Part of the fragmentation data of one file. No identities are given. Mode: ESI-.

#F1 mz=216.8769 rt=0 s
m/z: 96.960, intensity: 5 | m/z: 145.963, intensity: 6 | m/z: 163.986, intensity: 4 | m/z: 202.079, intensity: 100 | m/z: 203.082, intensity: 15 | m/z: 214.880, intensity: 8

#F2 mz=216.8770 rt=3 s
m/z: 188.895, intensity: 100

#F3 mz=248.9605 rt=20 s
m/z: 112.986, intensity: 100 | m/z: 202.079, intensity: 17

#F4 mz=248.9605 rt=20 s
m/z: 112.986, intensity: 100 | m/z: 180.973, intensity: 7 | m/z: 202.079, intensity: 6

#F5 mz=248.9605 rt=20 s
m/z: 112.986, intensity: 100 | m/z: 180.973, intensity: 6 | m/z: 202.079, intensity: 7

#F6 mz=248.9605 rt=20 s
m/z: 112.986, intensity: 100 | m/z: 180.973, intensity: 6 | m/z: 202.079, intensity: 7

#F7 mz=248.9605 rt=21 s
m/z: 112.986, intensity: 100 | m/z: 180.973, intensity: 6 | m/z: 202.079, intensity: 7

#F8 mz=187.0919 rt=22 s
m/z: 61.021, intensity: 16 | m/z: 74.024, intensity: 15 | m/z: 76.039, intensity: 3 | m/z: 89.043, intensity: 4 | m/z: 92.035, intensity: 19 | m/z: 105.038, intensity: 20 | m/z: 123.048, intensity: 5 | m/z: 169.081, intensity: 8 | m/z: 187.092, intensity: 100

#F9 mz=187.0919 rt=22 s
m/z: 61.021, intensity: 16 | m/z: 74.024, intensity: 27 | m/z: 92.035, intensity: 20 | m/z: 105.038, intensity: 19 | m/z: 119.017, intensity: 42 | m/z: 187.092, intensity: 100

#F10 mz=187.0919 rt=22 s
m/z: 61.021, intensity: 18 | m/z: 74.024, intensity: 29 | m/z: 92.035, intensity: 19 | m/z: 105.038, intensity: 21 | m/z: 119.017, intensity: 63 | m/z: 187.092, intensity: 100

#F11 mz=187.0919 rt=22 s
m/z: 105.038, intensity: 22 | m/z: 187.092, intensity: 100

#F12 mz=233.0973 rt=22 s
m/z: 92.034, intensity: 6 | m/z: 105.038, intensity: 6 | m/z: 187.092, intensity: 100 | m/z: 202.079, intensity: 6

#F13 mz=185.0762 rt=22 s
m/z: 61.021, intensity: 100 | m/z: 74.024, intensity: 51 | m/z: 92.034, intensity: 86 | m/z: 105.038, intensity: 24 | m/z: 123.048, intensity: 26

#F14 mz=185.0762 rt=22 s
m/z: 61.021, intensity: 100 | m/z: 74.024, intensity: 52 | m/z: 92.034, intensity: 78

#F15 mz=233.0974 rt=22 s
m/z: 185.076, intensity: 13 | m/z: 186.089, intensity: 8 | m/z: 187.092, intensity: 100 | m/z: 223.069, intensity: 13 | m/z: 225.066, intensity: 4 | m/z: 233.097, intensity: 17

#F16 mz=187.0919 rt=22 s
m/z: 61.021, intensity: 80 | m/z: 74.024, intensity: 100 | m/z: 187.092, intensity: 97

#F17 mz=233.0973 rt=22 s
m/z: 92.034, intensity: 6 | m/z: 105.038, intensity: 6 | m/z: 187.092, intensity: 100

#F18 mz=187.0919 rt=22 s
m/z: 182.075, intensity: 5 | m/z: 184.073, intensity: 1 | m/z: 185.076, intensity: 11 | m/z: 187.092, intensity: 100

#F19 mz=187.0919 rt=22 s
m/z: 44.998, intensity: 7 | m/z: 58.029, intensity: 12 | m/z: 60.045, intensity: 7 | m/z: 61.021, intensity: 93 | m/z: 74.024, intensity: 79 | m/z: 76.040, intensity: 16 | m/z: 87.027, intensity: 7 | m/z: 89.043, intensity: 14 | m/z: 92.035, intensity: 43 | m/z: 105.038, intensity: 47 | m/z: 123.048, intensity: 7 | m/z: 169.082, intensity: 11 | m/z: 187.092, intensity: 100

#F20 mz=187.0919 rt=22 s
m/z: 61.021, intensity: 64 | m/z: 74.024, intensity: 100 | m/z: 92.034, intensity: 34 | m/z: 105.038, intensity: 38 | m/z: 119.017, intensity: 42 | m/z: 187.092, intensity: 81

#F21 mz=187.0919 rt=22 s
m/z: 61.021, intensity: 65 | m/z: 74.024, intensity: 100 | m/z: 92.035, intensity: 32 | m/z: 105.038, intensity: 36 | m/z: 119.017, intensity: 52 | m/z: 187.092, intensity: 64

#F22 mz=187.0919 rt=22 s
m/z: 61.021, intensity: 83 | m/z: 74.024, intensity: 100 | m/z: 187.092, intensity: 91

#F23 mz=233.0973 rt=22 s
m/z: 61.021, intensity: 24 | m/z: 74.024, intensity: 25 | m/z: 92.034, intensity: 16 | m/z: 105.038, intensity: 20 | m/z: 187.092, intensity: 100 | m/z: 202.079, intensity: 23

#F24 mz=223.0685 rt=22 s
m/z: 182.075, intensity: 5 | m/z: 185.076, intensity: 12 | m/z: 186.089, intensity: 7 | m/z: 187.092, intensity: 100 | m/z: 223.069, intensity: 13

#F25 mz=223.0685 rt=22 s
m/z: 187.092, intensity: 74 | m/z: 202.079, intensity: 100

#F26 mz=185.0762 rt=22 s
m/z: 61.021, intensity: 100 | m/z: 74.024, intensity: 40 | m/z: 92.034, intensity: 28 | m/z: 105.038, intensity: 11

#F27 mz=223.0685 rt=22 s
m/z: 155.027, intensity: 24 | m/z: 187.092, intensity: 56 | m/z: 202.079, intensity: 70 | m/z: 223.069, intensity: 100

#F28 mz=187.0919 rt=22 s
m/z: 61.021, intensity: 15 | m/z: 74.024, intensity: 14 | m/z: 76.040, intensity: 4 | m/z: 89.043, intensity: 4 | m/z: 92.034, intensity: 18 | m/z: 105.038, intensity: 20 | m/z: 123.048, intensity: 4 | m/z: 169.081, intensity: 8 | m/z: 187.092, intensity: 100

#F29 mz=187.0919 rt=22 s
m/z: 61.021, intensity: 21 | m/z: 74.024, intensity: 27 | m/z: 92.035, intensity: 22 | m/z: 105.038, intensity: 23 | m/z: 119.017, intensity: 40 | m/z: 187.092, intensity: 100

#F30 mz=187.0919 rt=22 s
m/z: 61.021, intensity: 16 | m/z: 74.024, intensity: 33 | m/z: 92.034, intensity: 21 | m/z: 105.038, intensity: 20 | m/z: 119.017, intensity: 65 | m/z: 187.092, intensity: 100
